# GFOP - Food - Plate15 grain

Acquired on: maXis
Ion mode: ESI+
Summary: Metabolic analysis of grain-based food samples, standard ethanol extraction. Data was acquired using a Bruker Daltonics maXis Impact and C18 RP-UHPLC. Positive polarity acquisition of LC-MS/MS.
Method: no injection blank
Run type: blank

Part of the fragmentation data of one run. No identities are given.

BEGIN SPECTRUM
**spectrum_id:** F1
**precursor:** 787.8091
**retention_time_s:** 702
|Ion m/z|Intensity|
|:-:|:-:|
|87.044|52|
|99.081|68|
|115.073|50|
|117.092|100|
|157.118|74|
|175.135|75|
|186.123|66|
|233.174|74|
|244.165|50|
|313.199|54|
|389.249|57|
|425.258|77|
|438.287|67|
|438.791|52|
|454.778|52|
|465.304|52|
|467.309|77|
|474.317|77|
|489.319|64|
|496.330|76|
|513.017|52|
|525.348|74|
|525.855|49|
|554.370|74|
|554.882|69|
|583.392|76|
|583.894|80|
|599.384|69|
|612.414|77|
|657.433|89|
|670.466|53|
|699.472|50|
|743.478|52|
|744.991|50|
|769.492|69|
|786.126|99|
END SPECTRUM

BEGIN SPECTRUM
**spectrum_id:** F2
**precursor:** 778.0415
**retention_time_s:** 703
|Ion m/z|Intensity|
|:-:|:-:|
|99.081|44|
|115.076|54|
|117.092|99|
|157.112|45|
|175.132|54|
|233.174|43|
|380.242|56|
|409.269|63|
|431.280|39|
|435.282|41|
|438.287|72|
|461.289|50|
|467.306|63|
|469.968|52|
|489.307|61|
|489.655|39|
|490.314|44|
|496.330|100|
|496.826|39|
|525.355|46|
|525.851|52|
|554.368|79|
|577.369|67|
|583.392|69|
|583.885|59|
|606.400|50|
|612.403|52|
|635.915|41|
|641.438|67|
|664.941|54|
|670.966|47|
|679.462|52|
|693.452|42|
|693.960|57|
|722.464|40|
|737.501|42|
END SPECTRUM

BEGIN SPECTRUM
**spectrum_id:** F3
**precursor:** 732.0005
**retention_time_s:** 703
|Ion m/z|Intensity|
|:-:|:-:|
|117.089|6|
|166.128|5|
|186.126|4|
|233.174|4|
|366.730|4|
|389.258|5|
|409.266|7|
|409.772|6|
|424.268|5|
|438.292|8|
|447.292|5|
|460.298|8|
|467.302|9|
|482.311|7|
|483.320|4|
|493.332|4|
|496.327|9|
|505.331|4|
|511.337|5|
|525.346|8|
|540.353|7|
|554.369|8|
|554.872|4|
|569.379|4|
|569.890|4|
|583.402|4|
|598.900|6|
|612.411|5|
|641.436|8|
|656.442|5|
|679.458|5|
|685.463|4|
|729.496|5|
|729.753|4|
|730.498|6|
|732.000|100|
END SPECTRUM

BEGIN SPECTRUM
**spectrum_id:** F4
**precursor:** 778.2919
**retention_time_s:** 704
|Ion m/z|Intensity|
|:-:|:-:|
|99.079|100|
|108.085|44|
|117.095|63|
|133.086|46|
|151.086|59|
|157.120|38|
|186.123|61|
|215.142|46|
|233.176|51|
|313.200|39|
|403.250|44|
|409.274|64|
|431.270|39|
|432.270|41|
|438.291|90|
|467.311|76|
|487.332|38|
|489.313|43|
|493.305|42|
|519.336|54|
|525.351|46|
|525.849|59|
|547.363|96|
|548.853|50|
|554.370|74|
|577.374|51|
|577.873|43|
|583.389|49|
|606.406|39|
|612.403|53|
|612.917|93|
|635.409|43|
|642.441|41|
|670.450|47|
|722.482|44|
|737.503|44|
END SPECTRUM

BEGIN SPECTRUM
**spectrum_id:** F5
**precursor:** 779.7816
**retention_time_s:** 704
|Ion m/z|Intensity|
|:-:|:-:|
|117.092|18|
|133.085|11|
|175.132|10|
|233.172|9|
|389.249|8|
|403.252|7|
|409.268|12|
|411.927|10|
|431.277|8|
|432.268|9|
|438.286|12|
|460.301|11|
|461.296|7|
|467.309|12|
|496.333|10|
|496.836|8|
|508.997|9|
|519.322|7|
|525.355|10|
|547.355|7|
|548.354|9|
|554.372|22|
|554.872|13|
|563.376|7|
|577.372|9|
|607.401|7|
|612.415|10|
|641.444|15|
|664.445|11|
|670.465|9|
|699.479|9|
|722.983|7|
|751.501|7|
|777.324|8|
|777.516|8|
|779.782|100|
END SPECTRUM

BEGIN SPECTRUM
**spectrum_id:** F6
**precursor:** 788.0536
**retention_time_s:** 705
|Ion m/z|Intensity|
|:-:|:-:|
|117.091|88|
|157.108|44|
|173.099|55|
|175.133|46|
|176.137|41|
|233.174|47|
|380.248|51|
|380.749|43|
|396.240|46|
|409.269|47|
|431.278|58|
|438.793|56|
|447.299|43|
|465.291|58|
|474.652|44|
|496.328|100|
|503.991|54|
|523.338|43|
|523.683|43|
|525.344|77|
|525.856|50|
|542.691|64|
|543.019|70|
|562.035|48|
|583.350|42|
|583.393|46|
|583.891|49|
|599.885|45|
|612.409|63|
|628.416|46|
|628.911|46|
|686.947|54|
|715.474|70|
|737.499|42|
|757.519|43|
|786.537|49|
END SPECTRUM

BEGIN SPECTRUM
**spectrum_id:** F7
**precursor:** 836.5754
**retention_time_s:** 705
|Ion m/z|Intensity|
|:-:|:-:|
|99.081|52|
|117.091|87|
|175.133|81|
|186.125|51|
|283.263|48|
|307.262|100|
|380.244|62|
|467.808|54|
|525.861|42|
|583.393|48|
|612.404|47|
|699.481|43|
|728.988|39|
|790.778|42|
|833.563|39|
|834.073|40|
|836.571|46|
END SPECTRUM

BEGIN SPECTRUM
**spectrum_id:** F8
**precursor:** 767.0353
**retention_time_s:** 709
|Ion m/z|Intensity|
|:-:|:-:|
|89.061|47|
|99.081|63|
|101.070|63|
|117.091|65|
|175.130|60|
|233.177|82|
|313.198|47|
|371.239|47|
|389.250|49|
|409.272|45|
|416.932|47|
|435.950|57|
|438.283|100|
|446.286|55|
|467.312|83|
|487.321|66|
|496.836|59|
|497.322|67|
|525.847|59|
|526.346|76|
|526.846|49|
|563.367|54|
|583.388|49|
|584.394|59|
|591.396|46|
|612.408|60|
|613.392|51|
|613.895|49|
|623.395|46|
|641.430|48|
|641.936|55|
|642.421|49|
|670.445|69|
|679.450|57|
|700.448|51|
|729.510|52|
END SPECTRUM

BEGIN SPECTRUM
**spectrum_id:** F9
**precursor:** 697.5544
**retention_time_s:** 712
|Ion m/z|Intensity|
|:-:|:-:|
|117.090|5|
|317.209|47|
|318.214|8|
|380.245|6|
|409.271|7|
|438.284|6|
|467.311|5|
|467.811|5|
|496.332|8|
|496.830|4|
|525.349|12|
|525.849|7|
|554.378|5|
|554.866|4|
|583.392|6|
|583.900|5|
|612.913|7|
|641.435|6|
|641.937|6|
|680.465|5|
|694.974|62|
|695.225|100|
|695.475|98|
|695.727|52|
|695.977|30|
|697.552|61|
END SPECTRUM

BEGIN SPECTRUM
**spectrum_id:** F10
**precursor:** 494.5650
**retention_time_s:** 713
|Ion m/z|Intensity|
|:-:|:-:|
|270.324|4|
|494.567|100|
END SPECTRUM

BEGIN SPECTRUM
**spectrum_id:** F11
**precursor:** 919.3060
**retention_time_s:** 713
|Ion m/z|Intensity|
|:-:|:-:|
|117.091|4|
|157.122|6|
|175.133|10|
|186.124|4|
|273.193|5|
|307.264|5|
|389.253|5|
|409.269|9|
|438.292|7|
|438.789|5|
|467.309|10|
|467.813|5|
|496.331|9|
|496.827|8|
|525.351|12|
|525.855|9|
|554.370|11|
|583.394|8|
|583.895|5|
|612.416|7|
|612.916|5|
|641.435|6|
|641.931|4|
|670.450|6|
|671.453|4|
|679.456|4|
|699.976|5|
|728.487|3|
|728.993|3|
|795.537|4|
|816.069|3|
|853.594|4|
|854.588|3|
|911.623|4|
|917.330|3|
|919.303|100|
END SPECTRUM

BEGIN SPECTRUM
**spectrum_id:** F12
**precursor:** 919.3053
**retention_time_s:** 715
|Ion m/z|Intensity|
|:-:|:-:|
|117.090|10|
|175.135|4|
|186.122|9|
|233.173|7|
|247.823|5|
|273.184|6|
|307.265|7|
|380.245|5|
|409.266|14|
|409.768|5|
|438.289|9|
|447.291|7|
|467.309|11|
|467.808|8|
|496.328|13|
|496.833|5|
|505.338|6|
|525.350|8|
|525.851|9|
|554.370|15|
|554.879|6|
|583.391|13|
|583.888|6|
|612.409|11|
|612.908|5|
|641.437|9|
|641.933|7|
|670.448|6|
|670.962|5|
|679.452|6|
|699.983|4|
|737.509|6|
|795.545|6|
|796.556|5|
|853.588|6|
|919.302|100|
END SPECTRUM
